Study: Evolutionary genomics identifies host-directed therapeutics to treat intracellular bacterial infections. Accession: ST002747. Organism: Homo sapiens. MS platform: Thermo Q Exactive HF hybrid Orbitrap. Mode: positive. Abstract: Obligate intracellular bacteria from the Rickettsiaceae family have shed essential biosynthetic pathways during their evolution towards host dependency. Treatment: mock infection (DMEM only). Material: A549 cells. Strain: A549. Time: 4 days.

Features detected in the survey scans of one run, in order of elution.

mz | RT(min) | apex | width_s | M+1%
1123.0271 | 12.22 | 2.9e6 | 5 | 94
1167.0987 | 12.22 | 1.6e6 | 3 | 75
1181.1151 | 12.22 | 1.6e6 | 3 | 88
1111.0762 | 12.22 | 1.2e6 | 3 | 93
677.6799 | 12.22 | 9.3e5 | 3 | 47
1052.9914 | 12.23 | 8.2e6 | 5 | 64
1115.0672 | 12.23 | 4.3e6 | 3 | 82
1129.0831 | 12.23 | 4.2e6 | 3 | 92
988.9670 | 12.23 | 3.6e6 | 3 | 82
1079.0070 | 12.23 | 2.8e6 | 6 | 76
1014.9831 | 12.23 | 1.5e6 | 5 | -
1136.0798 | 12.23 | 9.4e5 | 5 | 108
1273.1047 | 12.23 | 8.6e5 | 3 | 79
1019.9745 | 12.23 | 1.1e7 | 3 | 40
962.9500 | 12.23 | 3.2e6 | 3 | 73
1090.0555 | 12.23 | 1.8e6 | 3 | 34
1104.0712 | 12.23 | 1.7e6 | 3 | 39
612.5568 | 12.23 | 1.2e6 | 63 | -
1149.0443 | 12.23 | 8.6e5 | 4 | 80
1085.0140 | 12.24 | 2.7e6 | 3 | 83
1074.0669 | 12.25 | 2.2e6 | 2 | -
1058.9990 | 12.25 | 1.8e6 | 3 | 84
1040.9954 | 12.25 | 1.3e6 | 3 | 64
1015.9842 | 12.25 | 1.0e6 | 5 | -
1087.0770 | 12.26 | 3.5e6 | 3 | 85
1125.0496 | 12.26 | 7.3e6 | 2 | 80
1028.9931 | 12.26 | 6.9e6 | 4 | 73
1061.0599 | 12.26 | 4.6e6 | 2 | 75
1047.0443 | 12.26 | 4.4e6 | 3 | 79
1113.0917 | 12.26 | 1.1e6 | 3 | 82
1195.1310 | 12.26 | 1.0e6 | 3 | 73
1105.0205 | 12.26 | 9.0e5 | 4 | 66
1331.2510 | 12.27 | 5.0e6 | 2 | 114
1055.0083 | 12.27 | 4.8e6 | 4 | 69
1183.1306 | 12.27 | 3.3e6 | 3 | 80
1169.1154 | 12.27 | 3.2e6 | 3 | 77
951.9521 | 12.27 | 2.6e6 | 2 | 27
1081.0222 | 12.27 | 1.8e6 | 5 | 59
478.3896 | 12.27 | 1.4e6 | 52 | -
1209.1479 | 12.27 | 1.1e6 | 2 | 81
981.9188 | 12.27 | 8.9e5 | 3 | 80
1073.0164 | 12.28 | 9.5e6 | 3 | 70
1157.1144 | 12.28 | 2.0e6 | 3 | 69
1143.0986 | 12.28 | 1.7e6 | 3 | 82
1016.9983 | 12.28 | 1.1e6 | 4 | 81
492.4053 | 12.28 | 1.1e6 | 46 | -
990.9828 | 12.29 | 9.1e5 | 3 | 76
1113.0458 | 12.29 | 1.1e6 | 3 | 97
1057.0237 | 12.30 | 1.7e6 | 4 | 71
1087.0330 | 12.30 | 8.8e5 | 2 | 77
1031.0100 | 12.31 | 4.5e6 | 3 | 68
1115.1098 | 12.31 | 1.1e6 | 2 | 74
1127.0664 | 12.32 | 5.8e6 | 3 | 80
1005.9988 | 12.32 | 2.1e6 | 3 | 35
1211.1624 | 12.32 | 1.3e6 | 3 | 87
1197.1465 | 12.32 | 1.2e6 | 3 | 91
1153.0796 | 12.32 | 9.1e5 | 3 | 96
1102.0517 | 12.32 | 3.3e6 | 3 | 39
1399.3141 | 12.32 | 2.8e6 | 2 | 110
1185.1459 | 12.32 | 1.1e6 | 3 | 77
1059.0402 | 12.35 | 9.3e5 | 5 | 74
1130.0832 | 12.37 | 8.6e5 | 2 | 44
230.1752 | 12.48 | 1.0e6 | 47 | -
228.1052 | 12.64 | 1.7e6 | 31 | -
436.2544 | 12.66 | 1.8e6 | 107 | -
235.2382 | 12.72 | 9.2e5 | 14 | 13
353.1574 | 12.73 | 1.3e6 | 3 | 20
397.1838 | 12.73 | 1.0e6 | 4 | 20
368.4254 | 12.73 | 1.0e6 | 3 | 23
226.9518 | 12.74 | 1.5e6 | 4 | -
430.9145 | 12.74 | 1.0e6 | 2 | -
242.1210 | 12.75 | 9.1e5 | 3 | 8
245.2704 | 12.76 | 9.5e5 | 2 | 13
